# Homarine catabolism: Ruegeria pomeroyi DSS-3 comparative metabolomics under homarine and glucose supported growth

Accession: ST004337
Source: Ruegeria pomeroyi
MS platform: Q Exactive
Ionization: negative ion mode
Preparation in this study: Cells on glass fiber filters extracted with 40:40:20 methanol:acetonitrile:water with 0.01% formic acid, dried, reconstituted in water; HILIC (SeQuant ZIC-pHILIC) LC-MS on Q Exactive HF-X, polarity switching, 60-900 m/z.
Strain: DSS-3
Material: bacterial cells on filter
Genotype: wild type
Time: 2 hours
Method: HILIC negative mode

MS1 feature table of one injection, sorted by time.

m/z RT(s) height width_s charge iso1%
107.037 1354 6.9e4 24 - -
84.044 1354 4.1e4 20 - -
215.009 1354 4.0e4 20 - -
118.003 1354 3.3e4 11 - -
199.170 1356 4.5e4 22 - -
154.025 1356 3.3e4 7 - -
112.050 1357 4.4e4 36 - -
108.032 1357 3.8e4 16 - -
80.964 1358 4.1e5 20 - -
86.023 1358 4.0e5 66 - -
112.003 1358 4.9e4 24 - -
221.067 1358 4.0e4 16 - -
61.008 1359 4.8e4 15 - -
84.989 1359 4.2e4 33 - -
93.027 1359 3.5e4 12 - -
61.020 1360 4.9e4 13 - -
61.003 1361 7.0e4 14 - -
246.930 1361 3.6e4 9 - -
119.024 1362 2.6e5 6 - -
116.024 1362 1.5e5 31 - -
174.078 1362 6.9e4 22 - -
117.020 1362 6.6e4 7 - -
143.035 1362 6.3e4 8 - -
218.068 1362 5.4e4 42 - -
255.100 1362 5.1e4 23 - -
229.084 1362 5.0e4 27 - -
244.084 1362 4.6e4 25 - -
199.073 1362 3.3e4 13 - -
71.013 1363 4.2e4 22 - -
164.057 1363 3.8e4 20 - -
157.011 1364 4.8e4 26 - -
139.014 1364 4.6e4 23 - -
206.068 1364 4.0e4 44 - -
328.925 1364 3.6e4 16 - -
139.062 1364 3.5e4 11 - -
213.088 1365 3.6e4 10 - -
191.975 1366 4.9e4 12 - -
228.070 1366 3.5e4 10 - -
280.905 1367 3.7e4 47 - -
109.003 1368 5.2e4 29 - -
181.072 1368 4.9e4 28 - -
194.905 1368 4.1e4 15 - -
80.011 1368 3.6e4 7 - -
136.949 1368 3.4e4 8 - -
107.037 1369 5.6e4 11 - -
174.974 1371 4.1e4 42 - -
214.933 1372 4.7e4 26 - -
132.983 1373 3.0e5 145 - -
61.016 1373 2.7e5 8 - -
156.942 1373 9.2e4 231 - -
61.016 1375 1.7e5 14 - -
154.025 1375 3.6e4 8 - -
272.924 1376 5.4e4 24 - -
103.039 1376 5.3e4 53 - -
128.009 1376 3.7e4 6 - -
163.050 1376 3.6e4 9 - -
61.004 1377 6.7e4 5 - -
61.009 1377 5.4e4 28 - -
178.073 1377 3.8e4 10 - -
157.908 1380 3.7e4 8 - -
119.035 1380 3.5e4 5 - -
74.023 1381 2.8e5 66 - -
61.016 1381 2.2e5 11 - -
237.124 1382 4.0e4 15 - -
108.032 1382 3.3e4 10 - -
94.963 1383 3.6e4 12 - -
111.019 1385 2.8e5 38 - -
76.990 1385 2.5e5 60 - -
160.909 1386 4.4e4 63 - -
99.019 1387 3.9e5 18 - -
96.968 1387 2.0e5 35 - -
238.948 1387 5.6e4 43 - -
283.264 1387 4.3e4 8 - -
80.011 1387 3.7e4 15 - -
61.037 1388 5.2e4 20 - -
61.008 1388 4.9e4 8 - -
96.008 1388 2.9e5 15 - -
132.983 1389 3.9e5 12 - -
84.008 1389 1.6e5 15 - -
230.104 1389 5.8e4 11 - -
137.071 1390 5.4e4 15 - -
188.954 1390 5.1e4 58 - -
242.105 1390 4.9e4 15 - -
131.043 1390 3.8e4 5 - -
82.960 1391 4.1e4 12 - -
178.073 1391 3.8e4 9 - -
215.093 1391 3.4e4 8 - -
132.019 1393 8.9e4 17 - -
229.084 1393 5.1e4 11 - -
173.977 1393 4.6e4 22 - -
145.040 1393 3.4e4 7 - -
111.038 1393 3.3e4 19 - -
191.975 1394 6.6e4 32 - -
176.065 1394 5.3e4 8 - -
76.990 1395 3.0e5 39 - -
147.019 1395 6.0e4 21 - -
132.029 1395 5.9e4 25 - -
146.046 1395 4.7e4 8 - -
148.062 1395 4.6e4 4 - -
89.013 1396 1.5e5 18 - -
225.089 1396 6.0e4 28 - -
228.070 1396 3.8e4 8 - -
94.040 1397 7.8e4 21 - -
118.008 1397 6.4e4 40 - -
113.023 1397 4.1e4 6 - -
133.984 1398 1.4e5 28 - -
172.969 1399 9.1e4 20 - -
152.983 1399 6.5e4 32 - -
61.026 1399 5.8e4 38 - -
183.067 1401 8.2e4 36 - -
61.004 1401 7.4e4 25 - -
243.100 1401 6.0e4 27 - -
151.070 1401 5.6e4 16 - -
242.068 1401 4.9e4 9 - -
96.968 1401 2.3e5 65 - -
196.062 1401 7.8e4 31 - -
169.061 1401 7.4e4 14 - -
256.946 1401 7.2e4 37 - -
84.044 1401 5.6e4 20 - -
215.068 1401 4.9e4 19 - -
120.027 1401 3.7e4 11 - -
61.014 1402 1.5e5 15 - -
174.078 1402 9.4e4 64 - -
169.051 1402 8.4e4 25 - -
241.084 1402 6.9e4 27 - -
126.066 1402 6.5e4 13 - -
123.066 1402 5.4e4 11 - -
94.963 1402 5.3e4 16 - -
102.987 1403 1.6e5 23 - -
173.082 1403 1.6e5 65 - -
172.976 1403 1.4e5 5 - -
116.927 1403 1.3e5 33 - -
195.088 1403 7.4e4 20 - -
119.043 1403 5.2e4 9 - -
119.048 1405 5.0e4 12 - -
134.981 1406 1.3e5 67 - -
242.104 1406 7.1e4 32 - -
234.099 1406 6.0e4 12 - -
188.954 1406 5.5e4 10 - -
167.065 1406 5.0e4 16 - -
137.071 1406 4.6e4 10 - -
61.009 1407 8.6e4 25 - -
229.073 1407 5.5e4 8 - -
136.039 1407 5.0e4 9 - -
258.100 1407 4.9e4 7 - -
186.067 1407 4.7e4 13 - -
162.078 1408 9.7e4 109 - -
158.908 1408 6.1e4 13 - -
198.052 1408 4.9e4 8 - -
94.029 1409 3.8e5 23 - -
210.078 1409 7.8e4 49 - -
165.066 1409 6.7e4 10 - -
157.908 1409 6.4e4 13 - -
61.016 1410 4.0e5 4 - -
161.082 1410 1.0e5 95 - -
121.028 1410 1.0e5 18 - -
158.071 1410 7.3e4 22 - -
200.094 1410 6.9e4 26 - -
190.081 1410 5.9e4 10 - -
148.062 1410 5.1e4 7 - -
163.070 1410 5.0e4 6 - -
155.035 1410 4.7e4 9 - -
186.078 1411 1.8e5 94 - -
188.065 1411 5.7e4 16 - -
137.046 1412 2.2e5 27 - -
206.057 1412 7.8e4 15 - -
93.027 1412 7.7e4 32 - -
87.027 1412 5.1e4 17 - -
240.089 1412 4.8e4 25 - -
192.052 1412 4.2e4 6 - -
181.061 1413 6.5e4 6 - -
192.088 1413 4.5e4 10 - -
87.007 1414 2.3e5 23 - -
93.044 1414 9.6e4 10 - -
107.037 1414 7.8e4 10 - -
88.987 1414 5.2e4 10 - -
141.000 1414 5.2e4 7 - -
193.036 1414 4.5e4 7 - -
199.073 1414 4.1e4 10 - -
142.050 1415 4.4e4 10 - -
185.082 1416 7.6e4 46 - -
184.072 1416 6.6e4 12 - -
114.055 1416 4.2e4 12 - -
135.030 1417 2.3e5 27 - -
87.019 1417 1.8e5 26 - -
151.038 1417 5.1e4 8 - -
124.022 1417 4.1e4 13 - -
202.062 1418 6.8e4 9 - -
226.073 1419 8.6e4 54 - -
158.046 1420 1.0e5 24 - -
231.088 1420 8.0e4 42 - -
119.043 1420 7.4e4 7 - -
126.055 1420 6.9e4 6 - -
170.046 1420 5.5e4 13 - -
108.008 1420 4.5e4 15 - -
139.014 1420 1.4e5 20 - -
103.039 1420 8.1e4 38 - -
78.958 1420 7.2e4 56 - -
154.959 1420 6.8e4 4 - -
194.068 1420 6.3e4 8 - -
